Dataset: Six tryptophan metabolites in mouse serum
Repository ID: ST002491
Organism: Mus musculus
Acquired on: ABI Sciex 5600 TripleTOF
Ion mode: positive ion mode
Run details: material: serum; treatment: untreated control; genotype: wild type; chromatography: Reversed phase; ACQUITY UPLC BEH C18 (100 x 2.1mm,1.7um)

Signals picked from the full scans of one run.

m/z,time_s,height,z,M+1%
385.261,1143,1.2e3,-,-
493.249,1143,7.9e2,-,-
605.386,1143,7.2e2,-,-
673.527,1143,7.1e2,1,66
247.242,1143,7.1e2,-,-
468.321,1143,5.3e2,-,-
714.472,1143,5.2e2,-,-
452.222,1143,5.2e2,-,-
584.407,1143,4.7e2,-,-
423.259,1143,4.6e2,-,-
657.477,1143,4.4e2,-,-
541.179,1143,3.6e2,-,-
536.280,1143,3.2e2,-,-
337.273,1143,3.0e2,-,-
385.295,1143,2.9e2,-,-
299.182,1143,2.6e2,-,-
623.319,1145,1.0e3,1,36
645.299,1145,8.2e2,1,57
517.298,1145,5.2e2,-,-
495.316,1145,5.1e2,-,-
436.333,1145,4.5e2,-,-
305.157,1145,4.1e2,-,-
429.246,1145,4.0e2,-,-
328.262,1145,3.6e2,-,-
421.232,1145,3.4e2,-,-
443.262,1145,2.9e2,-,-
445.323,1145,2.9e2,-,-
402.217,1145,2.5e2,-,-
149.023,1145,2.4e2,-,-
600.401,1148,1.6e3,-,-
605.309,1148,1.0e3,1,32
251.237,1148,8.8e2,-,-
583.323,1148,6.5e2,1,61
173.078,1148,5.5e2,-,-
401.341,1148,5.3e2,-,-
669.443,1148,4.9e2,-,-
140.068,1148,4.7e2,-,-
393.214,1148,4.3e2,-,-
485.238,1148,4.2e2,-,-
349.188,1148,4.1e2,-,-
67.022,1148,3.9e2,-,-
332.212,1148,3.6e2,-,-
308.208,1148,3.6e2,-,-
539.380,1148,3.5e2,-,-
330.197,1148,2.8e2,-,-
419.246,1148,2.8e2,-,-
555.294,1148,2.7e2,-,-
366.247,1148,2.6e2,-,-
307.189,1148,2.5e2,-,-
245.099,1148,2.5e2,-,-
269.248,1150,1.4e3,-,-
531.264,1150,4.7e2,-,-
846.551,1150,4.7e2,-,-
503.282,1150,4.1e2,-,-
448.297,1150,3.2e2,-,-
491.275,1150,3.0e2,-,-
266.171,1150,2.9e2,-,-
485.352,1150,2.3e2,-,-
656.422,1150,2.1e2,-,-
408.309,1152,1.2e3,-,-
357.150,1152,4.3e2,-,-
437.278,1152,3.3e2,-,-
771.515,1152,3.0e2,-,-
201.074,1152,2.0e2,-,-
61.040,1155,2.1e2,-,-
209.934,1157,2.8e2,-,-
105.954,1157,1.7e2,-,-
349.184,1157,1.5e2,-,-
225.911,1159,2.9e2,-,-
440.284,1159,2.4e2,-,-
146.980,1159,2.0e2,-,-
219.899,1159,1.9e2,-,-
184.885,1162,3.7e2,-,-
135.926,1162,3.5e2,-,-
197.916,1162,3.0e2,-,-
215.890,1162,2.9e2,-,-
234.098,1162,2.8e2,-,-
258.140,1162,2.7e2,-,-
272.157,1162,2.4e2,-,-
360.209,1162,2.2e2,-,-
56.012,1162,1.9e2,-,-
158.003,1162,1.6e2,-,-
344.178,1164,1.7e2,-,-
290.859,1164,1.5e2,-,-
212.881,1169,4.5e2,-,-
330.816,1169,3.6e2,-,-
283.827,1169,3.2e2,-,-
90.903,1169,2.8e2,-,-
341.808,1169,2.3e2,-,-
213.889,1171,1.3e3,1,26
358.813,1171,1.1e3,-,-
284.834,1171,8.2e2,-,-
348.785,1171,7.8e2,-,-
239.889,1171,7.5e2,-,-
282.911,1171,4.6e2,-,-
285.824,1171,4.1e2,-,-
377.789,1171,4.0e2,-,-
371.840,1171,2.9e2,-,-
433.726,1171,2.3e2,-,-
386.759,1171,1.8e2,-,-
